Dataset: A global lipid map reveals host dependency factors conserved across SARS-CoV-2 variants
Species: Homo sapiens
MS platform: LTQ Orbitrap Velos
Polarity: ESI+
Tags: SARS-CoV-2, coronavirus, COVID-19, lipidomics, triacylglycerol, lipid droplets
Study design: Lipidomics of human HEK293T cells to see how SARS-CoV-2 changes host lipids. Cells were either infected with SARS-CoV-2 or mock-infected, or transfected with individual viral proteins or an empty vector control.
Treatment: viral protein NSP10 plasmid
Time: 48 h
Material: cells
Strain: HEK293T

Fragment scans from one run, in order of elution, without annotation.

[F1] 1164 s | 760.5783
{"mz_values": [184.0698,185.0535,186.0611,478.3729,497.4923,506.4086,701.5762,717.6450],
 "intensity_values": [100,26,7,3,1,3,4,1]}

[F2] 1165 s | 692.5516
{"mz_values": [104.1074,184.0500,184.0741,185.0776,186.0784,692.5562],
 "intensity_values": [1,1,100,28,11,7]}

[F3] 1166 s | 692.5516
{"mz_values": [183.9998,185.0359,186.0199,450.3470,451.3642,452.3475,482.3883],
 "intensity_values": [100,28,14,1,4,4,2]}

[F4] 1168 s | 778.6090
{"mz_values": [184.0478,593.6287,605.6083,637.5870,655.6374,718.6700,719.5826,720.7311],
 "intensity_values": [9,14,25,100,1,3,5,4]}

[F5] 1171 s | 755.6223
{"mz_values": [184.0085,185.0292,186.0313,483.4124,571.4858,572.5222,631.5220,695.5839,696.5314],
 "intensity_values": [100,23,8,2,1,2,2,5,12]}

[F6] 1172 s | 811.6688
{"mz_values": [184.0222,185.0885,186.0857,207.9860,463.1780,464.3748,506.5288,507.4767,527.5583,528.3464,529.3440,605.7683,626.6970,665.7116,714.6926,724.6668,725.6980,752.0568,752.8767,753.7012,754.4907,767.6010,768.5530,769.7098,793.5727,794.6509,809.7246,811.6575],
 "intensity_values": [37,8,4,5,5,6,2,6,3,23,11,3,2,2,18,4,5,4,10,100,4,4,6,4,2,10,3,49]}

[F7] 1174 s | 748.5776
{"mz_values": [184.0604,185.0589,186.0761,624.5267],
 "intensity_values": [100,25,11,2]}

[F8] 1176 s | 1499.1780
{"mz_values": [746.5837,747.5812,752.7441,753.6602,760.5989,766.8888,767.6934,831.7286,838.7698,929.6412,936.6621,1440.1077],
 "intensity_values": [100,4,10,97,14,2,13,1,1,7,5,8]}

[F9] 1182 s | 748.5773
{"mz_values": [125.0004,184.0740,184.0979,185.0775,186.0783,385.2759],
 "intensity_values": [1,100,3,25,10,2]}

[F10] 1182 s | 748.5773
{"mz_values": [184.0646,185.0606,186.1004,266.2798,364.3068,385.3317,624.5628,730.6410],
 "intensity_values": [100,30,10,3,41,22,5,8]}

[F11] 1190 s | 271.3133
{"mz_values": [67.0905,82.0500,93.0140,135.1653,149.0803,250.2173,254.2661],
 "intensity_values": [34,100,10,90,20,16,15]}

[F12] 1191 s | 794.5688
{"mz_values": [184.0500,185.0455,589.5911,611.5532,735.4394,736.0674],
 "intensity_values": [10,2,1,30,93,100]}

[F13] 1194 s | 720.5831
{"mz_values": [104.1073,125.0002,184.0740,185.0776,186.0783],
 "intensity_values": [1,2,100,25,10]}

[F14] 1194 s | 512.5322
{"mz_values": [97.0957,186.8996,242.2500,255.8917,258.3076,262.0467,270.3076,271.3135,288.3183,289.3241,339.2324,366.9218,493.1944,512.5384],
 "intensity_values": [5,7,12,7,10,6,64,48,26,100,6,6,6,26]}

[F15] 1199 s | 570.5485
{"mz_values": [121.0742,125.1690,135.1722,137.1281,149.1167,150.1628,161.0891,163.2033,173.2049,207.2638,225.2220,272.3215,273.0747,283.3065,299.3487,310.3326,328.3660,514.6987,552.8816],
 "intensity_values": [6,3,9,4,7,1,1,2,1,4,50,100,1,1,2,1,15,3,1]}

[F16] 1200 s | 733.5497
{"mz_values": [95.0860,109.1014,120.9666,145.9984,164.0090,164.0292,184.0740,185.0777,225.2225,272.2975,401.2076,419.2178,448.2834,466.2923,569.5429,570.5496,570.6819,591.5261,592.5315,610.5420,690.5087,733.5513],
 "intensity_values": [1,1,55,6,100,2,22,3,3,4,4,3,7,1,2,82,1,1,78,3,19,4]}

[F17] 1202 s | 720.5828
{"mz_values": [104.1075,125.0004,184.0499,184.0741,185.0777,186.0784],
 "intensity_values": [1,1,2,100,26,11]}

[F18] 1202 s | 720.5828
{"mz_values": [184.0554,185.0713,186.0592],
 "intensity_values": [100,28,13]}

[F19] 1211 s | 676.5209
{"mz_values": [95.0856,96.8817,97.1014,111.1170,121.0318,121.1019,124.9378,135.1170,163.9007,238.2244,266.2862,267.1095,267.2888,268.2919,281.2668,308.2953,311.2593,312.2628,312.2899,313.2658,364.2622,365.2657,366.2683,439.3057,532.9278,535.5098,597.3392,604.2529],
 "intensity_values": [4,2,3,2,2,4,3,4,2,3,7,2,6,4,2,3,65,100,2,63,8,13,9,2,2,15,2,2]}

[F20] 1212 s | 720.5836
{"mz_values": [125.0001,167.9812,184.0739,184.0943,184.1035,185.0775,186.0784,677.4422],
 "intensity_values": [2,1,100,2,1,26,11,1]}

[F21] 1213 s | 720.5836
{"mz_values": [168.0100,184.0575,185.0536,186.0346,484.4577,676.5663,677.5934,720.5801],
 "intensity_values": [1,100,28,11,1,2,1,10]}

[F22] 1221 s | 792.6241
{"mz_values": [184.0664,605.5808,606.6904,607.5439,612.6527,650.6862,651.5767,732.7119,733.5826,734.6076,748.5961,749.5107,774.7109],
 "intensity_values": [9,2,6,25,2,5,100,3,9,32,3,6,9]}

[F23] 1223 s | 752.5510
{"mz_values": [164.0354,266.2676,285.3351,361.3213,362.2797,363.3655,364.3037,365.3051,366.2860,387.2901,388.3198,389.3220,390.3132,391.3024,392.3747,484.3073,497.4791,611.5289,629.5197,693.4098,694.0653,709.5276,732.6918,733.5908,734.5991,735.2129],
 "intensity_values": [3,3,1,9,12,12,88,100,51,31,55,44,31,46,33,2,2,21,2,9,2,42,2,3,73,4]}

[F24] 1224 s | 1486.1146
{"mz_values": [389.2180,667.6815,723.4706,726.6479,729.4443,733.8228,734.7579,742.7352,744.6628,749.6223,756.3712,757.6971,782.6403,858.6351,863.3882,991.3673,1005.7153,1105.5294,1114.0116,1114.6307,1118.8223,1119.5029,1126.8348,1229.7964,1271.0596,1358.2369],
 "intensity_values": [5,4,15,24,24,19,14,54,24,7,3,10,39,6,4,18,24,40,24,38,100,18,36,11,2,33]}

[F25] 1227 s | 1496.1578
{"mz_values": [734.6432,735.6894,736.6723,748.6689,749.7013,750.6853,760.6594,761.7062,762.6816,774.6505,775.6506,776.6880,819.6027,820.7565,845.7870,846.9042,917.7120,918.8361,919.7942,943.9025,944.7852,945.8268,1436.3718,1437.3220],
 "intensity_values": [72,97,45,10,15,6,68,100,47,8,15,7,2,2,1,2,3,5,4,3,7,5,3,14]}

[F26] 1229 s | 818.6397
{"mz_values": [184.0151,480.4584,552.3582,578.4341,632.4810,633.6923,659.4096,677.6636,758.5747,759.6906,760.6213,761.2582,775.6276],
 "intensity_values": [100,3,1,22,1,10,1,28,3,9,99,2,1]}

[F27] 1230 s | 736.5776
{"mz_values": [125.0006,184.0535,184.0741,184.1025,185.0777,186.0785],
 "intensity_values": [1,2,100,1,25,10]}

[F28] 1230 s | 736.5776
{"mz_values": [184.0601,185.0595,186.0679,479.3525,498.3755],
 "intensity_values": [100,27,11,1,1]}

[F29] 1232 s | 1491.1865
{"mz_values": [713.6657,730.7671,731.6836,745.5331,760.0680,760.6772,761.6458,774.7079,863.9387,884.7743,914.8350,942.1819,943.6666,944.4541,1432.2527],
 "intensity_values": [2,7,45,3,6,76,2,8,1,1,1,3,100,2,2]}

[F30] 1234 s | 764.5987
{"mz_values": [104.1071,125.0000,184.0496,184.0739,185.0775,186.0783,187.0817,188.0831],
 "intensity_values": [1,2,2,100,43,47,11,2]}

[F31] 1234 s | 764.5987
{"mz_values": [184.0071,184.9931,185.9985,186.9884,188.0933,498.3817,499.4225,507.3672,623.5510,721.7262],
 "intensity_values": [100,41,50,11,2,2,1,1,2,2]}

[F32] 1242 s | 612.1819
{"mz_values": [91.0576,149.0455,151.0421,167.0560,221.0852,222.0859,223.0822,239.0960,240.0962,241.0932,281.0520,283.0493,285.0108,286.0110,287.0083,299.0626,300.0630,301.0603,346.9771,355.0711,356.0716,357.0691,402.9839,415.0388,417.0369,418.9992,420.9938,491.0579],
 "intensity_values": [14,24,4,11,22,7,12,24,9,11,8,6,25,11,18,23,10,20,4,64,42,100,12,5,16,4,11,4]}

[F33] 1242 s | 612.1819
{"mz_values": [221.1043,222.2104,223.1293,267.1484,268.1185,269.1711,281.1827,282.0859,283.1235,355.1293,356.1344,357.1216,357.8801,371.2431,372.2036,373.1860,417.2040,491.1970,578.4395,579.2250,594.6040,595.2925],
 "intensity_values": [5,2,4,3,2,1,3,2,4,56,43,100,1,2,1,7,2,1,1,8,1,3]}

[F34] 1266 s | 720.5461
{"mz_values": [184.1490,577.6343,578.7281,579.6460],
 "intensity_values": [7,11,18,100]}

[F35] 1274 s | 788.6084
{"mz_values": [125.0003,184.0741,185.0777,186.0785],
 "intensity_values": [1,100,18,5]}

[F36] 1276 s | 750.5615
{"mz_values": [120.9664,125.0001,146.9823,164.0089,184.0739,184.0986,185.0775,186.0784,359.2578,707.4969],
 "intensity_values": [2,1,3,2,100,2,23,9,2,1]}

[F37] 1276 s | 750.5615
{"mz_values": [184.0885,185.1009,186.0854,364.4207,386.3572,387.3161,390.4207,392.3633,484.4352,603.7401,604.7476,607.6760,608.6143,609.6517,625.6214,626.6041,627.6386,651.6820,652.6396,663.4763,705.7218,706.6298,707.6191,732.7100],
 "intensity_values": [100,22,3,5,2,4,3,16,2,1,1,1,3,3,17,21,1,1,1,10,2,27,16,3]}

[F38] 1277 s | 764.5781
{"mz_values": [184.1532,280.3409,361.3506,377.3992,378.3459,379.1641,387.3451,404.3557,510.3901,623.6303,663.4336,746.5933],
 "intensity_values": [2,4,4,2,100,2,58,17,1,3,3,17]}

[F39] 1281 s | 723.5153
{"mz_values": [95.0863,112.9321,118.8607,120.9665,146.9824,184.0741,185.0782,185.9068,186.0786,187.0813,191.0764,265.2543,291.2337,323.9589,344.0018,430.3260,437.7872,448.1299,551.2971,552.3425,577.5205,599.5023,603.5370,608.4024,625.5187,628.6282,657.5353,680.4786],
 "intensity_values": [7,4,4,26,63,79,38,4,43,17,4,5,5,4,4,4,5,4,6,8,29,35,99,7,100,5,6,9]}

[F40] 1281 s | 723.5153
{"mz_values": [184.1004,185.0790,186.1054,187.2231,256.2983,419.3511,439.5377,441.2574,452.4625,459.2501,555.5057,574.2087,576.8226,577.6797,578.4221,582.6403,598.6697,599.5775,600.5693,603.6224,608.5767,625.6143,663.6067,664.5182,680.6203,704.4387,705.6799,706.6033],
 "intensity_values": [14,8,9,1,1,1,1,1,1,1,1,3,2,5,1,2,1,68,1,10,3,100,6,44,7,1,2,17]}

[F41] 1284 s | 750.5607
{"mz_values": [184.0331,185.1255,186.1101,359.3054,363.7663,364.4366,387.2325,390.4056,392.3795,462.5526,463.4291,483.3547,497.3171,587.3857,607.5164,609.5823,626.7444,627.7087,630.5771,652.7213,663.0156,663.6537,691.7073,706.6729,707.6241,721.6979,729.0923,732.6510],
 "intensity_values": [100,28,7,3,3,5,7,4,9,4,2,2,2,2,3,7,10,3,4,3,2,15,2,3,23,2,4,3]}

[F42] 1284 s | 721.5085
{"mz_values": [127.1436,133.0870,141.9278,180.2156,184.0742,185.0778,186.0787,187.0818,209.0329,249.0589,257.2186,298.1472,323.8317,336.3172,363.9523,423.0334,451.1078,471.2393,502.2678,513.6885,612.3611,672.4673],
 "intensity_values": [2,2,1,2,100,44,46,13,2,2,2,2,2,2,2,2,2,2,2,2,2,2]}

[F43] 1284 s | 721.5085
{"mz_values": [184.0483,185.0681,186.0933,187.1785,188.2247,291.3621,381.3210,415.2776,437.3367,449.4370,459.4180,464.5671,478.2773,479.4777,482.5843,483.5060,512.9824,528.6399,547.6426,581.7435,598.6220,607.4846,617.2522,663.4761,678.7324,679.6503,704.1080,705.6002],
 "intensity_values": [100,35,47,12,2,2,2,2,1,2,3,2,3,3,6,7,1,2,3,9,9,3,2,44,2,16,3,44]}

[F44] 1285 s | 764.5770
{"mz_values": [93.0698,95.0856,102.1280,104.1068,105.0697,107.0854,109.1012,119.0855,121.1011,129.0552,131.0854,143.0861,145.1012,146.9819,147.1168,159.1172,184.0739,185.0778,186.0786,280.3008,359.2575,361.2745,378.2786,387.2902,406.3069,421.2812,618.5580,640.5352],
 "intensity_values": [3,3,11,2,2,3,3,3,2,2,2,1,2,4,1,2,100,13,7,4,6,2,5,34,1,1,2,2]}

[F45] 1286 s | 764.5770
{"mz_values": [184.0509,185.1505,186.1360,280.1706,359.2827,361.3161,373.4029,378.2753,378.9903,387.3269,392.3568,404.2361,406.3744,600.5989,603.6348,623.6346,630.8546,639.6193,640.6937,663.5686,720.6721,721.6632,734.1414,734.8922,740.7047,742.9965,746.6155,747.6251],
 "intensity_values": [50,8,5,2,14,6,3,100,4,58,6,20,58,2,5,4,2,9,19,8,3,2,5,4,3,3,28,2]}

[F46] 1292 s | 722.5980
{"mz_values": [125.0004,184.0742,184.0984,185.0778,186.0786],
 "intensity_values": [1,100,1,26,10]}

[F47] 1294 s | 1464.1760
{"mz_values": [504.4251,719.9915,720.6392,721.6063,722.4755,734.5885,735.6473,743.9446,744.6350,745.6061,758.6531,759.7039,844.5054,868.6274,903.5261,904.7114,926.9254,927.6752,928.6610,1405.2400,1406.1793],
 "intensity_values": [1,10,100,90,1,11,10,7,69,65,13,11,1,2,7,6,2,7,10,2,8]}

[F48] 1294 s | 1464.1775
{"mz_values": [718.8293,720.5844,721.4342,734.6091,742.7235,744.5513,745.4233,758.6135,805.7546,903.7543,926.6980,927.6520,1405.1926],
 "intensity_values": [1,100,1,12,2,69,2,12,1,4,2,8,5]}

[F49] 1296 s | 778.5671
{"mz_values": [184.0408,186.0956,292.2311,294.3455,295.2815,385.2606,386.2795,387.2594,389.3232,390.2898,392.2986,393.2957,394.3029,637.6361,734.6261,735.5500,759.5886,760.5934],
 "intensity_values": [5,2,1,3,3,24,45,29,15,28,72,100,51,10,2,7,9,33]}

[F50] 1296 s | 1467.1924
{"mz_values": [719.2876,720.6226,721.6389,722.7189,723.7552,734.5668,735.6238,736.7262,744.6616,745.7478,746.6674,747.6442,759.6617,760.6497,761.6305,805.8406,806.8346,831.8904,870.8281,902.9991,903.7144,904.7820,929.7205,930.7195,1106.8962,1407.3966,1408.2968],
 "intensity_values": [2,100,86,12,2,14,12,2,3,12,94,84,2,15,12,1,1,1,3,1,6,6,10,8,1,3,7]}

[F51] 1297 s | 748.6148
{"mz_values": [184.0255,185.0305,186.0390,386.2539,465.1959,483.3556,508.4279,607.5517,625.5303,704.8614,705.5259],
 "intensity_values": [100,25,7,3,2,3,1,8,3,6,58]}
